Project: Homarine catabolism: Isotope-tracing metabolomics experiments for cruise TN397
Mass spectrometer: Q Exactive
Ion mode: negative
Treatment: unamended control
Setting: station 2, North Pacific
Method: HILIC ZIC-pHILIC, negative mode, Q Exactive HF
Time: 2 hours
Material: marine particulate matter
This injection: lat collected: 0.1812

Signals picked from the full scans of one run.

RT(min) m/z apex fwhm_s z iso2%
11.70 214.0484 6.9e5 10 - -
11.72 132.0558 8.9e5 44 - -
11.73 83.0240 2.0e6 29 - -
11.73 109.0397 1.5e6 61 - -
11.73 208.9344 1.0e6 15 - -
11.73 92.0243 8.1e5 18 - -
11.75 61.9871 2.3e6 4 - -
11.83 211.0376 6.6e5 10 - -
11.87 61.9872 2.6e6 7 - -
11.89 80.9641 8.7e5 33 - -
11.95 61.9872 2.7e6 7 - -
11.97 74.0236 5.9e5 16 - -
12.01 102.0550 2.9e6 16 - -
12.03 146.0451 2.3e7 16 1 -
12.03 61.9872 2.6e6 4 - -
12.03 128.0344 2.3e6 16 1 -
12.10 80.9641 8.2e5 9 - -
12.13 61.9872 2.7e6 23 - -
12.13 132.0558 9.9e5 46 - -
12.15 317.0552 8.1e6 14 1 5
12.15 61.0168 1.4e6 6 - -
12.15 120.0557 5.8e5 91 - -
12.33 172.9574 9.7e5 32 - -
12.41 132.0293 1.9e6 12 1 -
12.44 61.0166 7.5e5 6 - -
12.50 61.9871 2.1e6 7 - -
12.58 132.0558 8.4e5 6 - -
12.61 61.9871 2.1e6 21 - -
12.61 80.9640 6.9e5 12 - -
12.66 132.0558 1.0e6 8 - -
12.83 117.0183 2.4e6 11 1 -
12.86 80.9640 7.1e5 10 - -
12.92 132.0558 9.1e5 13 - -
12.95 61.9871 1.8e6 7 - -
13.06 80.9640 6.9e5 12 - -
13.12 61.9871 1.9e6 13 - -
13.12 80.9640 7.0e5 4 - -
13.12 81.0447 6.8e5 19 - -
13.16 132.0558 1.5e6 31 - -
13.16 122.0350 6.0e5 11 - -
13.29 90.9703 1.2e6 110 - -
13.32 61.9871 1.9e6 9 - -
13.34 175.0242 1.5e6 9 1 -
13.37 82.0287 8.1e5 32 1 -
13.37 122.0350 5.9e5 14 - -
13.39 105.0447 7.6e5 35 - -
13.42 165.0187 6.9e5 11 - -
13.43 80.9640 9.4e5 42 - -
13.49 61.9871 1.8e6 10 - -
13.51 106.0400 1.3e7 67 1 1
13.51 83.0240 3.8e6 68 1 -
13.51 107.0353 3.5e6 68 1 -
13.51 109.0397 3.2e6 68 - -
13.51 91.0291 2.5e6 68 1 3
13.51 132.0558 2.0e6 4 - -
13.51 92.0243 1.6e6 68 1 -
13.51 68.0130 1.4e6 68 - -
13.51 145.0511 1.3e6 67 1 -
13.51 105.0447 9.8e5 8 - -
13.51 136.0507 9.6e5 67 - -
13.51 81.0447 9.6e5 24 - -
13.51 148.0508 9.3e5 68 - -
13.51 131.0355 9.1e5 35 - -
13.51 122.0350 8.9e5 30 - -
13.51 82.0399 8.8e5 68 - -
13.51 121.0510 8.2e5 19 1 -
13.51 118.0401 7.6e5 50 - -
13.51 130.0401 7.6e5 54 - -
13.51 134.0351 7.5e5 46 - -
13.51 163.0618 7.4e5 66 - -
13.51 110.0349 7.0e5 66 - -
13.51 133.0510 7.0e5 45 1 25
13.51 66.0085 6.7e5 48 - -
13.51 157.0513 6.3e5 51 - -
13.51 93.0083 6.1e5 26 - -
13.51 107.0240 6.0e5 44 - -
13.51 171.0670 5.9e5 51 1 -
13.51 124.0507 5.9e5 68 - -
13.51 111.0554 5.8e5 68 - -
13.52 95.0240 6.3e5 39 - -
13.57 90.9702 1.4e6 17 - -
13.59 133.0133 2.0e6 13 1 -
13.60 61.0166 7.7e5 8 - -
13.62 61.9871 1.7e6 5 - -
13.79 76.9869 1.2e6 7 - -
13.79 81.0447 9.5e5 14 - -
13.80 65.0133 2.1e6 66 - -
13.80 95.0240 6.5e5 27 - -
13.82 132.0558 1.9e6 32 - -
13.82 120.0557 1.0e6 50 - -
13.82 82.0287 9.9e5 6 1 -
13.82 105.0448 9.4e5 25 - -
13.82 121.0509 7.4e5 6 - -
13.82 123.0554 6.7e5 67 1 -
13.82 90.0087 6.3e5 48 - -
13.82 61.0007 6.1e5 45 - -
13.82 150.0665 6.0e5 66 - -
13.97 80.9641 1.6e6 13 - -
13.99 81.0447 8.8e5 29 - -
13.99 61.0166 7.2e5 7 - -
14.00 134.0351 6.7e5 21 - -
14.08 61.9871 1.8e6 7 - -
14.09 61.0166 9.1e5 6 - -
14.14 132.0558 1.6e6 8 - -
14.14 80.9640 1.1e6 7 - -
14.14 105.0448 8.0e5 6 - -
14.14 121.0510 6.3e5 19 - -
14.16 90.9703 1.5e6 59 - -
14.25 80.9640 8.1e5 19 - -
14.36 132.0558 1.1e6 16 - -
14.39 74.9927 1.9e6 154 - -
14.46 61.9871 1.7e6 8 - -
14.46 61.0166 7.8e5 5 - -
14.60 62.9961 6.9e6 234 - -
14.60 157.0151 5.8e5 225 - -
14.62 216.8967 1.6e6 28 - -
14.62 316.8610 1.4e6 19 - -
14.62 216.9092 8.2e5 24 - -
14.63 176.9970 1.3e6 4 - -
14.63 214.0706 1.2e6 252 - -
14.65 194.9270 1.3e8 18 1 9
14.65 97.9583 9.1e6 5 - -
14.65 79.9562 4.1e6 14 - -
14.65 292.8952 2.2e6 14 - -
14.65 195.9265 2.2e6 16 - -
14.65 96.9773 1.9e6 9 - -
14.65 176.9163 1.5e6 18 - -
14.65 61.9961 1.1e6 38 - -
14.65 97.0104 1.1e6 14 - -
14.65 97.2065 1.0e6 15 - -
14.65 96.7124 9.2e5 15 - -
14.65 505.8568 6.6e5 11 - -
14.65 61.0175 5.6e5 6 - -
14.68 96.9590 1.1e9 18 1 5
14.68 314.8647 4.5e6 19 - -
14.68 330.8422 1.4e6 14 - -
14.68 95.9511 7.4e5 12 - -
14.68 412.8318 6.8e5 16 - -
14.68 158.0076 6.0e5 12 - -
14.69 174.9369 7.1e5 25 - -
14.71 97.9583 9.4e6 8 - -
14.71 96.9763 2.0e6 11 - -
14.72 96.9085 3.9e6 14 - -
14.72 97.0085 2.9e6 8 - -
14.72 61.0166 1.5e6 9 - -
14.72 315.8651 5.7e5 21 - -
14.74 61.9872 2.0e6 28 - -
14.80 118.0401 6.5e5 13 - -
14.84 61.0006 9.3e5 21 - -
14.88 61.9952 1.0e7 480 - -
14.88 62.9961 7.7e6 609 - -
14.88 131.0354 8.1e5 12 - -
14.92 80.9640 9.6e5 42 - -
14.94 90.0087 6.5e5 8 - -
14.95 61.0011 9.2e5 6 - -
14.97 136.9392 2.6e6 26 1 14
14.97 97.0084 9.2e5 7 - -
14.98 61.0166 1.3e6 8 - -
15.00 61.0175 9.7e5 9 - -
15.00 152.9168 8.5e5 26 - -
15.05 61.9872 1.7e6 24 - -
15.14 132.0558 1.4e6 37 - -
15.19 98.9548 9.1e5 13 - -
15.33 65.0133 1.4e6 37 - -
15.34 88.9869 1.4e6 10 - -
15.36 80.9640 8.3e5 37 - -
15.36 122.0350 6.1e5 10 1 -
15.44 76.9869 6.5e5 24 - -
15.46 65.0133 1.5e6 81 - -
15.46 82.0399 7.0e5 44 - -
15.47 132.0558 1.4e6 25 - -
15.47 105.0448 6.5e5 20 - -
15.47 122.0350 5.7e5 8 - -
15.54 61.9871 1.4e6 12 - -
15.54 61.0166 5.6e5 16 - -
15.65 105.0447 6.3e5 10 - -
15.74 61.9871 1.3e6 10 - -
15.85 81.0447 6.2e5 17 1 -
15.88 132.0558 1.4e6 6 - -
15.88 82.0287 7.5e5 26 1 -
15.89 105.0448 6.5e5 22 - -
15.89 122.0350 6.3e5 45 1 -
15.89 134.0351 5.9e5 54 1 -
15.91 61.9871 1.4e6 4 - -
15.97 61.9871 1.6e6 8 - -
15.99 96.9686 5.0e6 107 - -
15.99 98.9657 1.8e6 49 - -
15.99 132.0558 1.3e6 25 - -
16.03 61.0167 6.1e5 4 - -
16.06 116.9275 6.8e5 31 - -
16.27 96.9590 1.5e6 11 - -
16.38 122.0349 6.1e5 17 - -
16.45 80.9640 9.3e5 28 - -
16.50 61.0166 6.0e5 6 - -
16.52 76.9869 9.3e5 5 - -
16.53 96.9590 1.2e6 10 - -
16.53 116.9275 8.1e5 19 - -
16.55 61.9871 1.5e6 17 - -
16.62 82.0399 7.0e5 21 - -
16.67 132.0558 1.5e6 24 - -
16.67 105.0447 7.5e5 34 - -
16.67 130.0401 6.0e5 19 1 12
16.82 96.9590 1.7e6 10 - -
16.84 98.9657 8.4e5 34 - -
16.86 61.9871 1.5e6 15 - -
16.89 90.9702 1.8e6 120 - -
16.93 96.9590 8.1e5 6 - -
16.96 92.0243 1.3e6 41 - -
16.96 82.0399 7.7e5 62 - -
16.96 81.0447 7.5e5 97 - -
16.98 136.0507 8.0e5 57 - -
16.98 82.0287 7.9e5 46 - -
16.98 107.0240 5.7e5 66 - -
16.99 106.0400 9.9e6 120 - -
16.99 132.0558 1.5e6 80 1 3
16.99 131.0354 7.4e5 119 1 -
16.99 105.0447 6.9e5 15 - -
16.99 130.0401 6.1e5 97 - -
16.99 133.0510 5.8e5 119 1 -
17.09 61.9871 1.4e6 14 - -
17.09 116.9275 1.0e6 29 - -
17.09 96.9590 8.2e5 12 - -
17.10 105.0447 7.4e5 8 - -
17.15 80.9640 7.6e5 23 - -
17.19 107.0353 2.9e6 119 - -
17.19 122.0350 7.4e5 46 - -
17.19 134.0351 6.8e5 105 1 -
17.19 107.0433 5.7e5 119 1 -
17.23 61.0166 6.1e5 7 - -
17.24 96.9590 7.1e5 7 - -
17.35 98.9657 8.3e5 76 - -
17.41 61.9872 1.3e6 8 - -
17.46 116.9275 1.3e6 14 - -
17.53 81.0447 6.3e5 5 - -
17.61 81.0447 6.7e5 7 - -
17.66 112.9362 1.3e6 10 - -
17.67 61.0166 7.3e5 8 - -
17.70 61.9871 1.3e6 7 - -
17.73 122.0350 8.3e5 27 - -
17.73 81.0447 7.6e5 6 - -
17.78 105.0448 7.7e5 44 - -
17.78 121.0510 6.3e5 32 - -
17.80 61.0174 6.3e5 4 - -
17.81 61.9871 1.3e6 8 - -
17.83 81.0447 7.2e5 11 - -
17.84 82.0287 8.2e5 34 1 -
17.86 86.0236 6.4e5 258 - -
17.94 122.0349 8.2e5 16 - -
17.98 105.0447 6.8e5 15 - -
17.98 123.0554 6.4e5 119 - -
18.01 61.9871 1.3e6 26 - -
18.03 81.0447 8.3e5 27 - -
18.07 80.9640 9.6e5 81 - -
18.12 122.0349 7.0e5 6 - -
18.17 76.9869 5.7e5 7 - -
18.18 90.0087 6.6e5 75 - -
18.23 61.0166 7.2e5 6 - -
18.24 83.0239 3.4e6 120 - -
18.24 109.0397 2.9e6 199 - -
18.24 65.0133 2.2e6 105 1 -
18.24 91.0291 2.1e6 247 - -
18.24 92.0243 1.5e6 79 - -
18.24 68.0130 1.4e6 120 - -
18.24 145.0511 1.2e6 119 - -
18.24 122.0350 9.1e5 18 1 -
18.24 82.0287 9.1e5 30 1 -
18.24 136.0507 8.8e5 69 - -
18.24 148.0508 8.1e5 119 - -
18.24 82.0399 8.0e5 71 - -
18.24 105.0447 7.4e5 8 - -
18.24 163.0618 7.3e5 105 - -
18.24 66.0085 6.9e5 19 - -
18.24 95.0240 6.3e5 120 - -
18.24 110.0349 6.0e5 119 - -
18.24 93.0083 5.7e5 91 - -
18.38 132.0558 1.5e6 22 - -
18.38 118.0400 5.8e5 27 1 -
18.40 61.9871 1.3e6 9 - -
18.58 61.0175 5.9e5 4 - -
18.63 61.9871 1.2e6 8 - -
18.63 107.0356 1.1e6 6 - -
18.66 80.9640 9.1e5 9 - -
18.71 61.0166 8.0e5 7 - -
18.75 107.0356 8.6e5 6 1 -
18.77 76.9868 5.8e5 4 - -
18.78 98.9657 8.4e5 23 - -
18.80 118.9412 7.6e5 12 - -
18.82 238.8917 1.3e6 11 - -
18.83 61.9871 1.2e6 7 - -
18.85 107.0352 2.5e6 8 - -
18.85 132.0558 1.3e6 27 - -
18.85 92.0243 1.3e6 14 1 -
18.85 66.0085 6.9e5 6 - -
18.86 81.0447 6.6e5 29 - -
18.88 98.9657 8.5e5 37 - -
18.97 61.0166 6.1e5 7 - -
19.05 80.9640 7.1e5 24 - -
19.25 61.0167 7.7e5 8 - -
19.29 91.0291 8.7e5 4 - -
19.42 83.0239 1.4e6 7 - -
19.52 80.9640 6.6e5 17 - -
19.55 106.0400 4.0e6 22 - -
19.55 91.0290 9.0e5 19 - -
19.55 132.0558 6.3e5 7 1 -
19.60 61.0166 7.6e5 14 - -
19.65 92.0243 6.2e5 21 1 -
19.77 96.9590 2.9e6 6 - -
19.80 107.0353 1.3e6 14 1 -
19.80 132.0558 6.3e5 11 - -
19.80 98.9657 5.7e5 15 - -
19.82 80.9640 6.3e5 17 - -
19.93 61.0166 7.2e5 9 - -
20.12 61.9871 9.6e5 14 - -
20.16 61.0167 6.0e5 5 - -
20.18 80.9640 6.3e5 25 - -
20.26 96.9590 4.2e6 4 - -
20.26 61.9871 1.0e6 14 - -
20.26 98.9657 6.1e5 7 - -
20.35 106.0400 4.4e6 7 1 -
20.35 96.9590 2.9e6 4 - -
20.35 83.0239 1.8e6 7 1 -
20.35 109.0397 1.6e6 7 - -
20.35 107.0353 1.5e6 6 - -
20.35 91.0290 1.0e6 6 - -
20.35 132.0558 7.9e5 6 1 -
20.35 68.0130 6.8e5 7 - -
20.35 92.0243 6.0e5 7 - -
20.35 136.0507 5.7e5 4 - -
20.37 61.0165 6.6e5 6 - -
20.38 61.0174 7.0e5 5 - -
20.40 61.9871 1.1e6 7 - -
20.40 80.9640 6.0e5 10 - -
20.54 61.9871 8.9e5 7 - -
20.63 109.0397 9.6e5 7 - -
20.69 109.0397 8.8e5 10 - -
20.80 96.9590 3.2e6 4 - -
20.82 61.0166 6.5e5 10 - -
20.88 80.9640 1.1e6 39 - -
20.89 213.0783 2.6e6 809 1 -
20.92 96.9590 1.8e6 6 - -
20.94 106.0400 4.2e6 6 1 1
20.94 109.0397 1.4e6 9 1 -
20.94 107.0352 1.2e6 6 - -
20.94 91.0290 1.0e6 6 1 -
20.94 132.0558 6.6e5 6 - -
20.94 92.0243 6.6e5 5 - -
20.94 65.0133 5.9e5 16 - -
20.94 68.0130 5.9e5 15 - -
20.96 61.9871 1.1e6 23 - -
20.96 98.9657 6.0e5 33 - -
21.00 83.0239 1.1e6 6 - -
21.09 83.0239 1.2e6 17 - -
21.09 109.0397 1.1e6 18 - -
21.09 61.9871 9.9e5 6 - -
21.34 61.0166 8.4e5 7 - -
21.53 61.9871 8.1e5 7 - -
21.59 96.9590 1.8e6 6 - -
21.59 61.9871 8.3e5 6 - -
21.70 61.9871 8.2e5 7 - -
21.72 61.0167 9.3e5 6 - -
21.79 96.9590 2.2e6 4 - -
21.81 61.9871 9.3e5 4 - -
21.83 80.9640 5.9e5 22 - -
21.84 61.0166 7.7e5 4 - -
21.97 61.9871 8.9e5 14 - -
22.14 61.0166 9.1e5 12 - -
22.15 212.0748 2.5e7 842 - -
22.17 80.9640 8.9e5 21 - -
22.25 61.9871 1.0e6 31 - -
22.37 96.9590 9.4e5 7 - -
22.37 109.0397 8.8e5 38 1 -
22.56 96.9590 1.4e6 4 - -
22.62 61.9871 8.4e5 5 - -
22.67 96.9590 1.1e6 4 - -
22.79 61.9871 8.2e5 8 - -
22.79 61.0168 7.0e5 4 - -
22.87 61.9871 7.4e5 8 - -
22.95 61.0166 7.4e5 5 - -
22.98 61.9871 7.0e5 5 - -
23.09 61.9871 7.4e5 8 - -
23.16 76.9902 6.2e5 217 - -
23.21 61.9871 6.9e5 9 - -
23.23 132.9834 9.1e5 63 - -
23.26 74.9926 3.9e6 414 1 -
23.43 122.0349 6.4e5 4 - -
23.47 61.9871 6.8e5 13 - -
23.52 98.0236 6.2e5 9 - -
23.53 122.0350 7.1e5 6 - -
23.53 82.0287 5.9e5 14 - -
23.55 80.9640 7.8e5 20 - -
23.57 98.0236 6.8e5 5 - -
23.58 61.9954 5.1e6 6 - -
23.58 61.9871 7.4e5 4 - -
23.60 86.0236 6.7e5 19 - -
23.61 74.9926 3.8e6 85 - -
23.64 95.0240 6.7e5 19 - -
23.69 136.0507 8.2e5 8 - -
23.69 80.9640 7.4e5 3 - -
23.69 98.0236 7.3e5 6 - -
23.69 82.0287 7.3e5 8 - -
